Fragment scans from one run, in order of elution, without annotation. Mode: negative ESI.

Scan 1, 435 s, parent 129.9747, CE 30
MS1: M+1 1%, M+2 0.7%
61.9870 ... 100
84.7976 ... 3
65.6153 ... 3
75.2604 ... 3
56.6698 ... 3
51.5746 ... 2

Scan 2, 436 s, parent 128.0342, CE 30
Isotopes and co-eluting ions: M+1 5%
128.0342 ... 100
82.0285 ... 1
60.4852 ... 1
50.7363 ... 1
72.0937 ... 1

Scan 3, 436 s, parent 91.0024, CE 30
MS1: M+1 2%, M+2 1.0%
70.2431 ... 100
61.0716 ... 96
66.3320 ... 92
56.2924 ... 76

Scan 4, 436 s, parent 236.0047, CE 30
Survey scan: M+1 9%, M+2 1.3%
61.9870 ... 100
142.9970 ... 9
218.4445 ... 4

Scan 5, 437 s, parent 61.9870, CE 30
61.9870 ... 100

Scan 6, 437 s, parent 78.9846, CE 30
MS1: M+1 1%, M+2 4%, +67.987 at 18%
63.9611 ... 100
78.9847 ... 10

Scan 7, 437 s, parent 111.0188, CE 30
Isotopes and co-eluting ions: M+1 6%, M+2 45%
111.0187 ... 100
83.0125 ... 29
67.0291 ... 6
68.0127 ... 6

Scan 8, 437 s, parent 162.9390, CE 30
61.9870 ... 100
78.9846 ... 13
63.9611 ... 3

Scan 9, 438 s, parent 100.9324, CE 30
100.9323 ... 100
55.0177 ... 12
73.0281 ... 11

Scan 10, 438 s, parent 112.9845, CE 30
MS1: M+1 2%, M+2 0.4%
85.0282 ... 100
68.9945 ... 57
87.1859 ... 14
52.2111 ... 14
59.2171 ... 13
57.0332 ... 13
67.5232 ... 12

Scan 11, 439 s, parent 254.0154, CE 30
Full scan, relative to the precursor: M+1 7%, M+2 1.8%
61.9870 ... 100

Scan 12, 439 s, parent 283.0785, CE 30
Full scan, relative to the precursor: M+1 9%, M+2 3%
61.9870 ... 100
112.9849 ... 3

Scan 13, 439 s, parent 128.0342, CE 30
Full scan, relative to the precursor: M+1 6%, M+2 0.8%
128.0342 ... 100
82.0288 ... 2
90.0243 ... 1
84.0441 ... 1
56.0875 ... 1

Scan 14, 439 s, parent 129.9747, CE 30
61.9870 ... 100
55.6488 ... 3
87.1635 ... 3

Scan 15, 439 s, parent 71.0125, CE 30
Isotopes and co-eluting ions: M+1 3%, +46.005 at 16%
71.0125 ... 100
50.2235 ... 5
53.8804 ... 5

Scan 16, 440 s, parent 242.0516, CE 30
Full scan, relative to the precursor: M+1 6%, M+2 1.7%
61.9870 ... 100

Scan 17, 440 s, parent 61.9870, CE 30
61.9870 ... 100

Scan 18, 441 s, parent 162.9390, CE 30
61.9870 ... 100

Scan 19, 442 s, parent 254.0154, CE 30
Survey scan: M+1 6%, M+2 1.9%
61.9870 ... 100

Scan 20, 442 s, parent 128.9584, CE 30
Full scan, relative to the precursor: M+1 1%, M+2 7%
67.0176 ... 100
121.6063 ... 21
82.7682 ... 21
111.2409 ... 20
50.4773 ... 20
50.5498 ... 18

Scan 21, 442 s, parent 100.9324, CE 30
100.9324 ... 100
55.0175 ... 12
73.0281 ... 5
71.0125 ... 4
59.0124 ... 3

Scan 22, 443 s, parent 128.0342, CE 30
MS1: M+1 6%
128.0343 ... 100
82.0286 ... 2
70.9493 ... 1
110.0739 ... 1
112.9779 ... 1

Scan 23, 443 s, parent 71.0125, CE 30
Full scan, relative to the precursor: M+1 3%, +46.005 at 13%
71.0125 ... 100
52.0303 ... 4
56.6798 ... 4
64.1181 ... 4
54.3126 ... 3

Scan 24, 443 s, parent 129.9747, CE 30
61.9870 ... 100
59.2569 ... 3
125.0169 ... 3

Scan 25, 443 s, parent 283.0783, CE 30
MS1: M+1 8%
61.9870 ... 100

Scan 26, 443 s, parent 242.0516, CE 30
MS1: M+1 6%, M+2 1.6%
61.9870 ... 100

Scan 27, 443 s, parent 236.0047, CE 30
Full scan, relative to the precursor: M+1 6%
61.9870 ... 100
142.9978 ... 10

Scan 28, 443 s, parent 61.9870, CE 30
61.9870 ... 100

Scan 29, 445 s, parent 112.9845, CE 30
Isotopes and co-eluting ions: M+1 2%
85.0282 ... 100
57.0334 ... 27
68.9944 ... 10
83.0128 ... 5

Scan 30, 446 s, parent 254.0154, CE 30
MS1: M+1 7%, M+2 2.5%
61.9870 ... 100

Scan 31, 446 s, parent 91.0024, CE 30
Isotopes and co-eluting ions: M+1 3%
51.5321 ... 100

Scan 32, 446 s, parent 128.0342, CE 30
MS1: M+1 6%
128.0343 ... 100
82.0284 ... 1
70.9807 ... 1
58.0579 ... 1

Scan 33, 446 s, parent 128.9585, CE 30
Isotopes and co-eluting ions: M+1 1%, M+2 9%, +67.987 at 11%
57.0334 ... 100
67.0178 ... 69

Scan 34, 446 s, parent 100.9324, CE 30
100.9324 ... 100
55.0176 ... 19
73.0284 ... 10

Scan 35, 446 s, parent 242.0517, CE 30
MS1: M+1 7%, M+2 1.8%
61.9870 ... 100

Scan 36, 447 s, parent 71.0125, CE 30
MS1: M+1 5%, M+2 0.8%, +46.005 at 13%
71.0125 ... 100

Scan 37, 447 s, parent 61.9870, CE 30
61.9870 ... 100

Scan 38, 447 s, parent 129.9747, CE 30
61.9870 ... 100
121.9594 ... 2
65.4653 ... 2

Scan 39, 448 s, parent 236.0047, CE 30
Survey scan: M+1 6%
61.9870 ... 100
142.9979 ... 13
215.5162 ... 2

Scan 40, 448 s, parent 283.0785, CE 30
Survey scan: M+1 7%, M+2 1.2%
61.9870 ... 100

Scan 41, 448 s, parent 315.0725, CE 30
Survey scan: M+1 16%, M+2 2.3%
315.0724 ... 100
153.0184 ... 59
109.0284 ... 22
152.0106 ... 9

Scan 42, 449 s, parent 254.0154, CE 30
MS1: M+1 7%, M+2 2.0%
61.9870 ... 100

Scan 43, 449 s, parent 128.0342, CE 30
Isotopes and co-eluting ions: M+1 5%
128.0342 ... 100
82.0286 ... 1

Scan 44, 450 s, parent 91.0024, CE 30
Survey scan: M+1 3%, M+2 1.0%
53.6953 ... 100
56.9774 ... 97

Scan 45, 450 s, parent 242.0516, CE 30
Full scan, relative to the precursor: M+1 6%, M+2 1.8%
61.9870 ... 100

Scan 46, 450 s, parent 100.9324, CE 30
100.9324 ... 100
73.0282 ... 9
71.0128 ... 5
55.0178 ... 5
98.9472 ... 3

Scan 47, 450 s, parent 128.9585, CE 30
67.0177 ... 100
57.0331 ... 64
95.6109 ... 56
72.2558 ... 48
84.3825 ... 45
51.2248 ... 42
56.4237 ... 41

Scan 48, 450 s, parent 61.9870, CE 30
61.9870 ... 100

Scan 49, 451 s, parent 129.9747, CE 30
61.9870 ... 100
50.3055 ... 6
124.6837 ... 5
50.2976 ... 5
77.0276 ... 5
84.1490 ... 5
123.1102 ... 5

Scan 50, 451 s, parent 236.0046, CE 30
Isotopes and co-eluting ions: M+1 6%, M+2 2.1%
61.9870 ... 100
142.9977 ... 11

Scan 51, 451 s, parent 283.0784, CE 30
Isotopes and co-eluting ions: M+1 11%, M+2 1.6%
61.9870 ... 100
157.0133 ... 2

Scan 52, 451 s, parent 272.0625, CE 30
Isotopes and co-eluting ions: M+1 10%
61.9870 ... 100

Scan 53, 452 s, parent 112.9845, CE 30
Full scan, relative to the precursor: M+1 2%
85.0284 ... 100
68.9946 ... 39
67.2421 ... 17

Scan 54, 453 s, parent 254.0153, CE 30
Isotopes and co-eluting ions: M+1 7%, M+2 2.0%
61.9870 ... 100

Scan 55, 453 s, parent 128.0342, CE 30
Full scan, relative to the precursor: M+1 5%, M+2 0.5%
128.0342 ... 100
82.0287 ... 2
73.9045 ... 1
118.8932 ... 1
53.0288 ... 1

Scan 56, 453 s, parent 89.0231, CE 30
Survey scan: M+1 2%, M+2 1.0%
89.0233 ... 100
59.0126 ... 62
71.0126 ... 12
87.3438 ... 8

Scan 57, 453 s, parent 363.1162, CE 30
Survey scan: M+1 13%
61.9870 ... 100

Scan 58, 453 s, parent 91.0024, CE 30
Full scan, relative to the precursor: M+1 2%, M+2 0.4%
54.2529 ... 100
64.9205 ... 97
51.3732 ... 94
70.2499 ... 93
50.6208 ... 92
54.8007 ... 85

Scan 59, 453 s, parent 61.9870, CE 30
61.9870 ... 100

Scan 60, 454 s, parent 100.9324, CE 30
100.9325 ... 100
55.0176 ... 8
73.0281 ... 6
59.0124 ... 4

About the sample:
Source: Arabidopsis thaliana
MS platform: Thermo Q Exactive HF hybrid Orbitrap
Run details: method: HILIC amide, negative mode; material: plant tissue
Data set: Arabidopsis Nit1 knockout metabolomics
